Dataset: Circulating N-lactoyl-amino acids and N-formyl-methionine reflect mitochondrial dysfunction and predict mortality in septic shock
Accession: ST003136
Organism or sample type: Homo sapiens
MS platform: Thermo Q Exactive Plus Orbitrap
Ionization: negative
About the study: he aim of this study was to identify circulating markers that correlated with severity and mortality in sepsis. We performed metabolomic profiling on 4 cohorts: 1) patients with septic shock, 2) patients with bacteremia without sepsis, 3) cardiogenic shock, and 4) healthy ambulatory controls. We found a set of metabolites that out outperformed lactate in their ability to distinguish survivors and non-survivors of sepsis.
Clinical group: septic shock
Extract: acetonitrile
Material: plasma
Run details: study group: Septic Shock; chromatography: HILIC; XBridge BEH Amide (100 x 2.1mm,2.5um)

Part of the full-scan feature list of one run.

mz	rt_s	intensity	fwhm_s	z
71.014	197	2.4e5	19	-
113.049	197	2.3e5	9	-
793.249	197	1.9e5	9	1
336.160	197	1.5e5	13	2
271.041	197	1.0e5	12	-
509.133	197	9.2e4	9	-
209.934	197	8.6e4	14	-
159.845	197	8.5e4	15	-
257.176	197	8.3e4	9	-
595.385	197	8.3e4	14	-
119.050	197	8.0e4	9	-
448.619	197	7.7e4	9	-
344.731	197	6.8e4	10	-
396.113	197	6.6e4	17	-
353.091	197	5.9e4	9	-
442.142	197	5.1e4	13	-
202.960	197	4.7e4	8	-
397.131	197	4.7e4	7	-
186.002	197	4.7e4	7	-
214.028	197	4.3e4	9	-
256.139	197	4.1e4	9	-
176.039	198	9.2e5	32	1
163.040	198	5.0e5	15	1
220.971	198	3.5e5	15	-
158.939	198	2.5e5	14	-
134.037	198	1.3e5	11	-
166.984	198	1.2e5	17	-
136.863	198	1.2e5	48	-
315.136	198	1.0e5	14	-
112.055	198	1.0e5	8	-
149.025	198	8.9e4	8	-
292.071	198	8.8e4	9	-
175.001	198	8.3e4	12	-
488.192	198	8.0e4	16	-
239.092	198	8.0e4	16	-
407.221	198	5.9e4	11	-
621.329	198	5.2e4	12	-
267.094	198	5.0e4	7	-
151.026	198	4.6e4	9	-
112.057	198	4.5e4	8	-
117.929	198	4.0e4	9	-
389.038	198	3.9e4	6	-
135.045	199	5.1e5	14	1
347.038	199	4.6e5	8	1
200.035	199	4.1e5	8	-
473.157	199	3.3e5	16	1
161.009	199	2.7e5	16	-
197.046	199	2.3e5	15	-
210.932	199	2.3e5	17	-
414.232	199	1.8e5	15	1
168.832	199	1.8e5	17	-
202.032	199	1.3e5	8	-
343.995	199	1.2e5	15	-
161.842	199	8.2e4	14	-
249.088	199	5.1e4	11	-
221.971	199	4.4e4	7	-
208.935	200	6.8e5	15	-
246.044	200	5.6e5	9	1
181.000	200	5.1e5	17	1
284.112	200	1.1e5	13	-
346.042	200	9.4e4	8	-
151.040	200	7.0e4	34	-
330.919	201	4.2e5	20	1
528.264	201	3.5e5	11	1
346.093	201	1.0e5	8	-
310.116	201	8.1e4	8	-
277.089	201	6.6e4	12	-
172.958	201	6.5e4	29	-
299.104	201	3.9e4	5	-
286.912	201	3.3e4	17	-
323.054	202	4.5e5	10	1
214.997	202	8.5e4	17	-
257.925	202	5.8e4	31	-
313.908	202	5.3e4	16	-
250.945	204	3.1e4	15	-
311.912	204	2.9e4	19	-
185.022	205	6.0e5	11	1
245.078	205	2.7e5	9	1
253.019	205	1.3e5	12	-
583.257	205	1.0e5	10	1
410.292	205	5.5e4	6	-
321.001	205	4.1e4	11	-
158.119	206	9.2e4	10	-
305.099	206	3.5e4	7	-
288.996	206	2.9e4	9	-
157.037	207	8.9e5	10	1
114.031	207	8.6e4	9	-
337.168	207	8.0e4	17	2
193.013	207	6.5e4	9	-
97.005	207	5.0e4	10	-
252.023	207	2.8e4	7	-
305.055	209	1.8e5	10	-
248.024	209	1.1e5	13	-
293.055	209	5.4e4	9	-
276.932	210	1.1e5	25	-
307.052	210	5.6e4	10	-
258.921	211	2.4e5	25	-
254.939	211	1.6e5	39	-
663.232	211	5.3e4	8	-
386.201	211	5.1e4	5	-
356.176	212	6.8e5	6	2
215.015	212	2.1e5	10	-
374.164	212	1.2e5	8	2
479.302	212	1.1e5	9	1
619.290	212	7.9e4	5	-
599.321	212	5.2e4	10	-
125.900	212	4.6e4	11	-
375.162	212	4.4e4	5	-
581.241	214	5.1e5	6	1
217.012	214	7.6e4	9	-
332.077	214	6.0e4	8	-
232.925	214	4.5e4	21	-
77.016	215	2.5e5	9	-
309.102	215	1.8e5	6	-
344.157	216	1.0e5	5	-
180.053	216	8.8e4	10	-
355.143	216	6.1e4	4	-
363.166	216	5.3e4	15	-
178.034	216	3.5e4	15	-
295.808	216	3.2e4	20	-
739.803	218	6.4e4	8	-
118.059	218	3.6e4	19	-
244.041	218	3.6e4	7	-
160.935	218	3.2e4	20	-
243.135	219	6.4e5	5	1
262.621	219	2.1e5	5	2
242.044	219	1.3e5	7	-
335.102	219	7.7e4	9	-
526.248	219	5.3e4	6	-
499.657	219	4.0e4	14	-
380.906	219	3.5e4	16	-
609.365	219	3.3e4	14	-
500.322	219	2.8e4	15	-
197.958	220	2.3e5	21	-
462.178	220	2.0e5	7	-
252.088	220	1.8e5	6	-
167.035	220	1.6e5	14	-
197.973	220	1.5e5	21	-
139.985	220	1.5e5	9	-
350.088	220	1.4e5	5	1
264.626	220	1.3e5	7	-
199.954	220	1.2e5	26	-
364.173	220	1.0e5	10	2
200.951	220	7.7e4	20	-
179.057	220	3.8e4	9	-
277.942	220	3.4e4	13	-
839.337	220	2.8e4	16	-
462.990	220	2.8e4	14	-
611.381	221	6.2e5	7	1
87.973	221	3.5e5	31	-
106.923	221	8.6e4	28	-
138.056	221	7.9e4	17	-
429.242	221	5.6e4	6	-
138.988	221	5.2e4	16	-
694.002	221	4.9e4	11	-
695.333	221	4.9e4	19	-
110.917	221	3.1e4	18	-
142.973	222	5.1e5	26	-
140.976	222	5.1e5	26	-
447.094	222	4.7e5	6	1
195.976	222	2.8e5	26	-
89.970	222	2.6e5	28	-
127.015	222	2.3e5	18	-
193.979	222	2.2e5	20	-
145.062	222	1.9e5	6	-
144.970	222	1.7e5	28	-
123.949	222	1.2e5	30	-
353.091	222	1.2e5	7	-
99.926	222	8.6e4	29	-
647.237	222	7.5e4	7	-
271.626	222	6.4e4	8	-
223.043	222	6.3e4	5	-
694.668	222	5.6e4	10	-
290.776	222	5.1e4	12	-
836.008	222	4.8e4	11	-
838.672	222	4.2e4	15	-
355.984	222	3.9e4	11	-
331.480	222	3.8e4	10	-
112.999	224	7.5e5	12	1
131.035	224	7.2e5	11	1
257.176	224	5.3e5	6	-
599.205	224	4.1e5	6	1
173.082	224	3.8e5	10	-
119.045	224	3.7e5	13	-
166.018	224	3.5e5	6	-
105.019	224	3.5e5	11	-
337.168	224	3.5e5	6	2
159.066	224	3.3e5	10	-
196.029	224	3.2e5	6	-
317.115	224	3.0e5	7	-
187.098	224	2.6e5	12	-
336.160	224	2.5e5	5	2
108.030	224	2.5e5	10	-
288.779	224	1.5e5	15	-
635.182	224	1.5e5	5	-
167.066	224	1.5e5	13	-
125.946	224	1.3e5	32	-
121.033	224	1.0e5	12	-
627.297	224	1.0e5	6	-
123.048	224	1.0e5	15	-
